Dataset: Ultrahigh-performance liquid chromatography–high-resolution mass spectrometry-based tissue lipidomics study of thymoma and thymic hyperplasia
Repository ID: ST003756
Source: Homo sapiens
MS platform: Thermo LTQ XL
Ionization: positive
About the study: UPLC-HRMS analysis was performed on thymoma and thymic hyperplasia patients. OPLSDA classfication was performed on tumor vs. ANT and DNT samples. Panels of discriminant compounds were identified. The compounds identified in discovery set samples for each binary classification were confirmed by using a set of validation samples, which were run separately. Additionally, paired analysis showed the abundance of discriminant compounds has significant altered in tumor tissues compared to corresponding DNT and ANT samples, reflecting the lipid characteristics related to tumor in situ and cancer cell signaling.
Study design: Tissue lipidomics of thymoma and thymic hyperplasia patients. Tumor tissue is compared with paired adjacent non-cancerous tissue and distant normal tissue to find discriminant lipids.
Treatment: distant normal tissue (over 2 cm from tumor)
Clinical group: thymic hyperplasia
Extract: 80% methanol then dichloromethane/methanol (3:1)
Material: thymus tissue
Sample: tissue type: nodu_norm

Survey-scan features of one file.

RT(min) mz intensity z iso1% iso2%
12.06 196.862 5.9e3 - - -
12.09 734.604 5.1e3 - - -
12.09 580.591 3.3e3 - - -
12.11 788.583 7.5e3 1 47 -
12.13 662.570 1.2e4 1 46 -
12.13 198.747 3.7e3 - - -
12.15 100.075 4.6e3 - - -
12.17 578.586 6.5e4 1 29 -
12.17 690.601 1.9e4 1 40 -
12.17 644.595 5.6e3 1 42 -
12.17 196.865 5.3e3 - - -
12.17 730.571 4.4e3 1 44 -
12.17 689.653 3.2e3 1 51 -
12.24 594.579 8.2e3 - - -
12.26 111.091 5.3e4 - - -
12.28 626.569 3.7e3 1 39 -
12.30 144.138 3.3e3 - - -
12.32 840.644 5.4e3 1 51 -
12.32 595.583 3.5e3 - - -
12.34 630.616 4.4e3 - - -
12.36 125.107 2.5e4 - - -
12.36 100.111 2.0e4 - - -
12.38 646.612 6.3e4 1 34 7
12.38 130.158 2.4e4 - - -
12.38 198.741 3.2e3 - - -
12.42 111.091 5.4e4 - - -
12.42 116.081 4.0e3 - - -
12.43 117.138 2.6e4 - - -
12.47 720.551 6.0e3 1 43 -
12.47 790.651 3.3e3 - - -
12.49 132.101 6.1e4 - - -
12.55 1076.830 7.1e3 1 67 -
12.59 620.596 3.2e4 1 35 7
12.61 611.625 3.0e3 - - -
12.65 198.743 4.0e3 - - -
12.67 862.535 3.6e3 1 73 -
12.68 772.582 2.0e4 1 45 -
12.68 610.622 6.3e3 - - -
12.68 791.624 5.9e3 1 50 -
12.68 196.867 5.4e3 - - -
12.70 768.548 6.7e3 - - -
12.70 746.538 5.0e3 1 44 -
12.70 746.602 4.6e3 1 42 -
12.70 565.564 3.1e3 - - -
12.72 796.581 4.0e3 - - -
12.72 605.526 3.1e3 - - -
12.74 950.509 4.7e3 - - -
12.74 654.600 3.6e3 - - -
12.76 776.613 3.6e3 - - -
12.80 598.574 9.8e3 1 42 -
12.80 746.593 5.2e3 1 48 -
12.80 714.601 3.0e3 1 45 -
12.82 756.632 7.2e3 1 41 -
12.82 643.632 6.8e3 1 42 -
12.85 111.091 5.5e4 - - -
12.85 123.091 4.7e3 - - -
12.87 384.934 9.2e3 - - -
12.87 159.149 5.0e3 - - -
12.87 504.511 4.2e3 1 26 -
12.87 198.747 3.1e3 - - -
12.89 132.101 6.3e4 - - -
12.89 185.164 6.7e3 - - -
12.89 690.600 6.6e3 1 41 -
12.89 196.863 4.9e3 - - -
12.89 581.596 4.7e3 1 34 -
12.89 605.513 3.1e3 - - -
12.91 265.008 8.6e3 - - -
12.93 662.569 3.9e3 1 38 -
12.93 808.663 3.7e3 1 82 -
12.95 652.585 4.2e3 1 39 -
12.95 568.564 3.6e3 - - -
12.97 115.122 6.5e4 - - -
12.97 114.110 4.3e3 - - -
13.01 149.128 3.4e3 - - -
13.03 102.129 4.2e3 - - -
13.05 103.122 1.0e4 - - -
13.07 716.616 8.6e3 1 55 19
13.07 109.075 6.0e3 - - -
13.07 146.173 3.3e3 - - -
13.09 460.267 8.8e3 - - -
13.09 246.242 3.1e3 - - -
13.10 324.216 3.6e4 - - -
13.10 688.585 5.0e3 - - -
13.12 186.043 9.9e3 - - -
13.14 761.650 1.8e4 1 43 12
13.14 131.117 3.7e3 - - -
13.18 111.091 5.1e4 - - -
13.18 294.981 5.1e3 - - -
13.18 158.117 3.2e3 - - -
13.20 132.101 6.5e4 - - -
13.20 799.667 3.8e4 1 44 -
13.22 151.096 6.6e3 - - -
13.24 141.113 1.4e4 - - -
13.26 210.196 3.5e3 - - -
13.28 813.681 1.1e4 1 56 13
13.30 196.868 5.1e3 - - -
13.30 832.694 5.1e3 - - -
13.34 1076.831 3.3e3 - - -
13.34 607.610 3.0e3 - - -
13.36 831.692 1.2e4 - - -
13.36 758.190 4.9e3 1 62 -
13.36 776.613 3.2e3 - - -
13.37 272.937 4.1e3 - - -
13.37 759.201 3.9e3 - - -
13.37 759.246 3.5e3 - - -
13.37 760.247 3.1e3 - - -
13.39 145.169 6.6e4 - - -
13.39 774.654 2.8e4 - - -
13.39 196.869 5.4e3 - - -
13.39 112.094 3.0e3 - - -
13.41 198.746 3.8e3 - - -
13.43 318.299 5.4e3 - - -
13.45 758.245 5.4e3 - - -
13.45 814.280 4.3e3 1 60 -
13.47 790.246 4.7e3 1 36 -
13.51 196.154 5.2e3 - - -
13.53 196.867 5.7e3 - - -
13.53 758.192 5.1e3 1 68 57
13.53 758.258 3.6e3 1 61 64
13.54 115.122 6.8e4 - - -
13.54 240.180 7.0e3 - - -
13.54 775.656 6.0e3 - - -
13.54 194.117 3.3e3 - - -
13.54 406.916 3.2e3 - - -
13.58 114.091 1.2e4 - - -
13.58 150.112 8.4e3 - - -
13.60 125.985 3.0e3 - - -
13.60 825.680 3.0e3 - - -
13.62 802.628 5.7e3 1 53 -
13.66 122.096 5.9e3 - - -
13.66 805.675 3.4e3 - - -
13.68 195.122 1.3e4 - - -
13.68 118.122 4.2e3 - - -
13.74 198.738 3.0e3 - - -
13.75 145.169 6.5e4 - - -
13.77 724.606 3.1e3 - - -
13.79 614.570 2.6e4 1 31 6
13.79 530.346 2.3e4 - - -
13.79 850.664 3.9e3 - - -
13.85 330.336 2.5e4 - - -
13.87 690.601 3.9e4 1 37 9
13.87 586.538 1.1e4 1 32 -
13.87 750.625 1.0e4 1 24 -
13.87 792.668 7.9e3 1 48 -
13.87 716.616 3.3e3 1 74 -
13.89 662.570 4.5e4 1 32 6
13.89 480.306 3.9e3 - - -
13.89 825.653 3.3e3 - - -
13.91 782.603 1.3e4 1 45 -
13.91 844.603 6.9e3 1 53 -
13.91 196.871 5.6e3 - - -
13.91 844.684 5.3e3 1 56 -
13.91 156.149 4.0e3 - - -
13.91 608.595 3.7e3 1 43 -
13.94 774.635 3.3e4 1 37 11
13.94 358.367 2.9e4 - - -
13.94 762.598 1.5e4 1 39 -
13.94 818.587 1.3e4 1 45 -
13.94 824.649 6.0e3 - - -
13.94 791.560 5.6e3 - - -
13.94 633.484 5.3e3 - - -
13.94 803.660 5.2e3 - - -
13.94 688.584 4.1e3 1 35 -
13.94 740.616 4.0e3 - - -
13.94 920.751 3.3e3 - - -
13.96 617.509 1.6e4 1 37 -
13.96 665.490 9.4e3 1 33 -
13.96 531.349 5.8e3 - - -
13.96 595.527 3.7e3 - - -
13.96 402.392 3.6e3 - - -
13.96 821.160 3.5e3 - - -
13.96 829.676 3.2e3 - - -
13.96 577.511 3.1e3 - - -
13.98 876.681 9.6e3 1 59 -
13.98 764.637 5.6e3 1 46 -
13.98 988.814 4.5e3 1 64 -
13.98 799.469 3.2e3 1 63 -
14.00 659.498 4.2e3 1 49 -
14.02 432.236 3.1e3 - - -
14.03 302.305 1.1e4 - - -
14.03 818.683 8.4e3 1 46 -
14.03 922.767 8.2e3 1 61 -
14.03 691.506 5.7e3 - - -
14.03 790.652 4.5e3 - - -
14.03 820.658 3.3e3 1 63 -
14.03 198.749 3.2e3 - - -
14.03 603.527 3.0e3 - - -
14.05 634.611 2.0e4 1 48 9
14.05 643.525 1.2e4 1 40 -
14.05 1151.811 4.1e3 1 56 -
14.05 668.652 3.2e3 - - -
14.07 437.344 1.8e4 - - -
14.07 1134.784 1.2e4 1 76 20
14.07 552.569 7.3e3 1 33 -
14.07 457.434 3.9e3 - - -
14.07 730.571 3.1e3 - - -
14.09 948.783 2.1e4 1 59 -
14.09 573.490 4.2e3 - - -
14.09 801.654 3.1e3 - - -
14.09 228.195 2.9e3 - - -
